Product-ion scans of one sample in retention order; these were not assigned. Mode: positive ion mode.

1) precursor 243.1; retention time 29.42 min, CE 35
DOMINANT [over 30%]: 102.1, 117.5, 201.2, 202.1, 213.1, 215.5, 220.7, 222.6, 224.2, 225.1, 227.3, 228.4, 231.1, 235.2, 243.2 | INTERMEDIATE [5 to 30%]: 81.2, 115.9, 121.3, 143.7, 145.4, 158.5, 165.4, 174.4, 197.0, 209.2, 212.0, 232.2, 233.5

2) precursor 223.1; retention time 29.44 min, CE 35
DOMINANT [over 30%]: 207.0 | INTERMEDIATE [5 to 30%]: 209.0

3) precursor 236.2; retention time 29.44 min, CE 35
DOMINANT [over 30%]: 86.1, 87.1, 166.2 | INTERMEDIATE [5 to 30%]: 151.1

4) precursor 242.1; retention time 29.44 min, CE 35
DOMINANT [over 30%]: 196.2, 201.0, 204.1, 224.0, 230.4 | INTERMEDIATE [5 to 30%]: 102.1, 110.2, 116.1, 130.4, 139.0, 144.2, 157.0, 158.3, 163.2, 169.0, 172.2, 179.1, 198.0, 205.9, 212.2, 213.5, 214.2, 217.7, 224.6, 227.4, 232.8, 234.8, 241.7

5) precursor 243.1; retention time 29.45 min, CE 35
DOMINANT [over 30%]: 225.0 | INTERMEDIATE [5 to 30%]: 74.3, 88.2, 131.2, 147.1, 159.1, 187.1, 199.3, 200.2, 201.7, 207.2, 222.4, 228.2, 235.1, 235.7, 241.4 | MINOR [up to 5%]: 149.2, 183.3, 233.9

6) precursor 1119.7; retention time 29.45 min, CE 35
DOMINANT [over 30%]: 529.1, 1012.9

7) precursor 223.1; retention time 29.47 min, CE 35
DOMINANT [over 30%]: 207.1 | INTERMEDIATE [5 to 30%]: 209.0

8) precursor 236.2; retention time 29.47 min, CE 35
DOMINANT [over 30%]: 86.1, 87.1, 166.1 | INTERMEDIATE [5 to 30%]: 151.2 | MINOR [up to 5%]: 221.2

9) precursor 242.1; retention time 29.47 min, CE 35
DOMINANT [over 30%]: 199.0, 200.4, 201.1, 204.1, 221.5, 222.4, 223.4, 224.2 | INTERMEDIATE [5 to 30%]: 102.1, 109.3, 121.2, 130.1, 135.2, 136.1, 137.9, 154.0, 169.3, 184.0, 186.3, 191.1, 196.1, 197.3, 213.9, 219.2, 225.6, 233.1, 234.1, 235.1

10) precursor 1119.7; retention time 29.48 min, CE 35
DOMINANT [over 30%]: 1073.7, 1085.5, 1088.8, 1091.3, 1109.3 | INTERMEDIATE [5 to 30%]: 705.9, 1060.0

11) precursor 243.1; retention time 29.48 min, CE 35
DOMINANT [over 30%]: 199.1, 201.9, 211.6, 215.1, 222.0, 225.2, 234.4, 235.1 | INTERMEDIATE [5 to 30%]: 143.1, 158.6, 161.0, 168.9, 171.2, 173.2, 181.2, 185.2, 196.4, 197.2, 200.9, 205.4, 206.2, 207.0, 213.2, 220.2, 222.8, 226.2, 227.8, 243.1

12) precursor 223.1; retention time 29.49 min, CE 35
DOMINANT [over 30%]: 207.1 | INTERMEDIATE [5 to 30%]: 209.0

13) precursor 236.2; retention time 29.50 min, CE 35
DOMINANT [over 30%]: 86.1, 87.1, 166.1 | INTERMEDIATE [5 to 30%]: 151.0

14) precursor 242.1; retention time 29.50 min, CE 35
DOMINANT [over 30%]: 201.1, 218.9, 221.3, 224.1 | INTERMEDIATE [5 to 30%]: 81.3, 85.3, 88.3, 102.1, 116.1, 157.3, 159.2, 166.0, 171.2, 181.2, 184.3, 186.1, 198.2, 200.1, 204.0, 205.0, 206.0, 210.3, 214.0, 223.3, 225.1, 228.3, 234.1, 235.2

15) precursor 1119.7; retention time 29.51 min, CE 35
DOMINANT [over 30%]: 792.8, 914.7, 996.1

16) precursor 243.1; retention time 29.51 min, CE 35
DOMINANT [over 30%]: 202.0, 225.2, 227.2, 235.7 | INTERMEDIATE [5 to 30%]: 72.8, 86.2, 88.2, 102.1, 129.2, 135.0, 141.7, 145.2, 183.2, 185.0, 187.1, 197.1, 201.4, 208.9, 212.4, 215.1, 220.5, 222.2, 223.7, 226.1, 228.5, 233.6, 234.4, 237.1

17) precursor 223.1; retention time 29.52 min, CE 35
DOMINANT [over 30%]: 207.1 | INTERMEDIATE [5 to 30%]: 209.1

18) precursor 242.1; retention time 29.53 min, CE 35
DOMINANT [over 30%]: 168.1, 196.1, 198.8, 200.3, 201.1, 214.4, 223.2, 224.2 | INTERMEDIATE [5 to 30%]: 86.2, 102.2, 113.1, 127.3, 135.3, 141.3, 149.1, 166.2, 171.2, 172.2, 181.2, 182.4, 203.9, 213.7, 219.1, 221.2, 225.0, 227.9, 232.8, 235.1

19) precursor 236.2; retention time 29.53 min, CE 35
DOMINANT [over 30%]: 86.1, 87.2, 166.1 | INTERMEDIATE [5 to 30%]: 151.2, 221.2

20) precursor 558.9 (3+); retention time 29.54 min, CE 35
DOMINANT [over 30%]: 462.4, 471.8 | INTERMEDIATE [5 to 30%]: 456.5, 465.9, 471.1, 503.5, 509.5, 546.5, 547.3, 707.1 | MINOR [up to 5%]: 537.5

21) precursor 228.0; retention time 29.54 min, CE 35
DOMINANT [over 30%]: 209.1, 211.1, 212.2 | INTERMEDIATE [5 to 30%]: 95.2, 102.1, 165.2, 181.2, 186.0, 187.0, 191.2, 195.2, 199.0, 200.2, 207.2, 210.3, 213.0, 218.8 | MINOR [up to 5%]: 88.4, 128.3, 133.0, 166.1, 171.0, 182.0, 183.2

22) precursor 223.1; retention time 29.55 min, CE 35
DOMINANT [over 30%]: 207.0 | INTERMEDIATE [5 to 30%]: 209.0

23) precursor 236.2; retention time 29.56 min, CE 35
DOMINANT [over 30%]: 86.1, 87.1, 166.1 | INTERMEDIATE [5 to 30%]: 151.2

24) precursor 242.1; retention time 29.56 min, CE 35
DOMINANT [over 30%]: 157.2, 185.8, 199.2, 201.1, 204.1, 206.3, 213.8, 221.2, 224.2 | INTERMEDIATE [5 to 30%]: 73.1, 74.3, 97.0, 115.8, 120.4, 123.5, 139.0, 151.2, 163.8, 168.1, 169.1, 176.0, 188.0, 190.1, 195.0, 196.3, 218.7, 232.1, 234.5

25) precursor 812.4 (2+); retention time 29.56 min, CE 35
DOMINANT [over 30%]: 681.1, 737.5 | INTERMEDIATE [5 to 30%]: 666.4, 667.0, 680.2, 723.7, 728.9, 736.7, 738.6, 788.8, 789.5, 794.6, 802.8, 1066.5, 1067.5, 1164.8, 1165.7, 1166.6, 1222.5, 1223.5 | MINOR [up to 5%]: 722.9, 1167.7

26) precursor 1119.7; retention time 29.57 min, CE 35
DOMINANT [over 30%]: 930.5, 1018.7 | INTERMEDIATE [5 to 30%]: 973.0, 1075.7

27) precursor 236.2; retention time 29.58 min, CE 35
DOMINANT [over 30%]: 86.1, 87.2, 166.1 | INTERMEDIATE [5 to 30%]: 151.0

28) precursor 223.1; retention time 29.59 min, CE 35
DOMINANT [over 30%]: 207.0 | INTERMEDIATE [5 to 30%]: 209.0

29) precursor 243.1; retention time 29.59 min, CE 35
DOMINANT [over 30%]: 225.1, 235.3 | INTERMEDIATE [5 to 30%]: 102.2, 116.3, 135.2, 137.2, 143.3, 159.4, 169.3, 172.0, 173.1, 174.5, 177.1, 184.2, 187.2, 188.1, 197.1, 199.2, 200.2, 202.1, 207.3, 215.3, 216.2, 219.2, 222.2, 226.2, 233.7, 236.1

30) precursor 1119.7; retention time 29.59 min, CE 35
DOMINANT [over 30%]: 989.0, 1074.5, 1088.7 | INTERMEDIATE [5 to 30%]: 804.6

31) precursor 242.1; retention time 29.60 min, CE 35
DOMINANT [over 30%]: 199.2, 201.1, 204.0, 223.4, 224.2 | INTERMEDIATE [5 to 30%]: 72.4, 81.5, 115.0, 138.0, 143.2, 168.3, 171.0, 172.5, 174.2, 177.1, 185.3, 196.0, 205.9, 207.2, 210.3, 213.5, 215.3, 219.0, 220.7, 227.4, 230.0, 233.1, 234.5

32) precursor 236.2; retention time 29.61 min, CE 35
DOMINANT [over 30%]: 86.1, 87.1, 166.1 | INTERMEDIATE [5 to 30%]: 151.2

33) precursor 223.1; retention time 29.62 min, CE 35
DOMINANT [over 30%]: 207.1 | INTERMEDIATE [5 to 30%]: 209.0

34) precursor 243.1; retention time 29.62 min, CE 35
DOMINANT [over 30%]: 214.4, 225.1, 234.3, 235.3 | INTERMEDIATE [5 to 30%]: 102.2, 110.9, 131.2, 135.2, 142.2, 147.2, 151.1, 157.9, 164.9, 169.1, 173.2, 179.6, 183.5, 186.9, 197.5, 198.3, 202.2, 205.3, 207.3, 220.7, 221.8, 226.3, 227.6, 229.8

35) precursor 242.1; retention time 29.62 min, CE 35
DOMINANT [over 30%]: 185.2, 200.8, 223.5, 233.8 | INTERMEDIATE [5 to 30%]: 88.0, 95.2, 109.1, 120.2, 134.2, 135.2, 158.2, 165.9, 169.0, 195.3, 198.1, 199.3, 203.9, 206.0, 211.2, 213.6, 219.1, 221.7, 224.2, 225.0, 226.6, 227.2, 232.6, 242.2

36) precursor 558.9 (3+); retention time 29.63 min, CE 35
DOMINANT [over 30%]: 462.4, 471.6 | INTERMEDIATE [5 to 30%]: 456.4, 463.1, 465.9, 472.4, 503.4, 509.4, 546.5, 547.2, 707.0 | MINOR [up to 5%]: 465.3, 537.5, 543.7, 583.3

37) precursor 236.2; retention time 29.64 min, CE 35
DOMINANT [over 30%]: 86.1, 87.1, 166.1 | INTERMEDIATE [5 to 30%]: 151.1

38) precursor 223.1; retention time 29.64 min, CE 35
DOMINANT [over 30%]: 207.1 | INTERMEDIATE [5 to 30%]: 209.1

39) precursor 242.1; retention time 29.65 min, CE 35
DOMINANT [over 30%]: 199.2, 200.9, 203.9, 213.8, 221.3, 224.3, 225.1 | INTERMEDIATE [5 to 30%]: 102.2, 113.3, 116.1, 118.0, 150.3, 157.3, 159.3, 168.9, 174.7, 176.3, 185.2, 197.4, 198.4, 207.1, 210.1, 210.8, 219.1, 223.1, 227.2, 232.5, 233.4

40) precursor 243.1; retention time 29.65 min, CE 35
DOMINANT [over 30%]: 225.1, 234.4, 235.4 | INTERMEDIATE [5 to 30%]: 77.2, 105.2, 125.2, 130.3, 140.9, 159.2, 160.2, 161.1, 178.2, 183.0, 186.4, 198.9, 201.0, 202.0, 207.0, 209.0, 212.9, 220.3, 223.3, 226.2, 227.4, 228.4, 232.0, 233.1, 239.1

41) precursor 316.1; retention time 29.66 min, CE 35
DOMINANT [over 30%]: 261.0, 270.0, 273.2, 275.1, 280.2, 288.1, 297.2, 298.0, 299.9, 301.4, 306.4, 307.0 | INTERMEDIATE [5 to 30%]: 160.1, 176.6, 177.2, 214.0, 228.3, 242.2, 256.0, 260.3, 265.2, 279.2, 287.3, 293.0, 300.6, 308.0, 311.0, 314.0

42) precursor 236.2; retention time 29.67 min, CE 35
DOMINANT [over 30%]: 86.1, 87.1, 166.1 | INTERMEDIATE [5 to 30%]: 151.0

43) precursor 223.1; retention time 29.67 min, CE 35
DOMINANT [over 30%]: 207.1 | INTERMEDIATE [5 to 30%]: 209.1

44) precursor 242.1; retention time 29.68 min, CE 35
DOMINANT [over 30%]: 201.0, 206.1, 221.4, 224.3 | INTERMEDIATE [5 to 30%]: 85.1, 95.1, 102.1, 109.3, 116.1, 123.3, 138.2, 144.5, 157.3, 158.2, 176.2, 178.4, 185.5, 196.0, 197.3, 199.0, 200.2, 204.1, 213.5, 214.6, 218.9, 220.0, 223.1, 232.7

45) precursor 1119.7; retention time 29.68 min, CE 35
DOMINANT [over 30%]: 1102.4 | INTERMEDIATE [5 to 30%]: 313.1, 557.4, 778.8, 952.1, 989.3, 1101.7, 1115.5

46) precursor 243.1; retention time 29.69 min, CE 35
DOMINANT [over 30%]: 202.0, 222.3, 225.1, 234.1, 235.0, 235.6 | INTERMEDIATE [5 to 30%]: 74.2, 77.1, 97.2, 121.2, 122.7, 130.2, 142.3, 158.9, 171.0, 173.1, 185.2, 196.6, 198.3, 199.3, 200.3, 206.9, 211.1, 212.2, 220.8, 226.5, 228.4, 231.0

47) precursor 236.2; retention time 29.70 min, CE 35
DOMINANT [over 30%]: 86.1, 87.1, 166.1 | INTERMEDIATE [5 to 30%]: 151.1

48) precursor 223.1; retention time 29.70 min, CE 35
DOMINANT [over 30%]: 207.0 | INTERMEDIATE [5 to 30%]: 208.9

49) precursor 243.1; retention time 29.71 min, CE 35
DOMINANT [over 30%]: 196.8, 221.9, 225.2, 235.4 | INTERMEDIATE [5 to 30%]: 116.0, 129.0, 139.0, 157.0, 158.3, 169.4, 173.2, 185.4, 187.3, 193.2, 194.8, 199.1, 201.2, 202.0, 205.2, 207.1, 211.3, 220.7, 222.6, 224.4, 227.6, 233.8 | MINOR [up to 5%]: 168.0, 236.0

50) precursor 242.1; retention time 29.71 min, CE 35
DOMINANT [over 30%]: 201.0, 224.2 | INTERMEDIATE [5 to 30%]: 102.1, 130.3, 144.3, 147.2, 157.3, 160.2, 166.1, 199.3, 200.3, 204.1, 204.8, 206.1, 207.1, 209.1, 213.1, 213.9, 215.9, 220.6, 221.4, 223.3, 225.0, 226.1, 229.4, 231.8, 241.8 | MINOR [up to 5%]: 72.2

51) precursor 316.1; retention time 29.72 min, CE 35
DOMINANT [over 30%]: 260.9, 270.0, 272.1, 273.0, 274.3, 275.1, 279.1, 288.2, 297.3, 298.3, 300.2 | INTERMEDIATE [5 to 30%]: 185.3, 231.8, 242.2, 255.1, 256.1, 257.0, 264.9, 267.6, 286.7, 291.0, 293.0, 293.7, 295.2, 307.0, 308.4, 313.9, 315.9

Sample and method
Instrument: LTQ-FT (Thermo Fisher Scientific)
Sample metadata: blank or medium control
Dataset: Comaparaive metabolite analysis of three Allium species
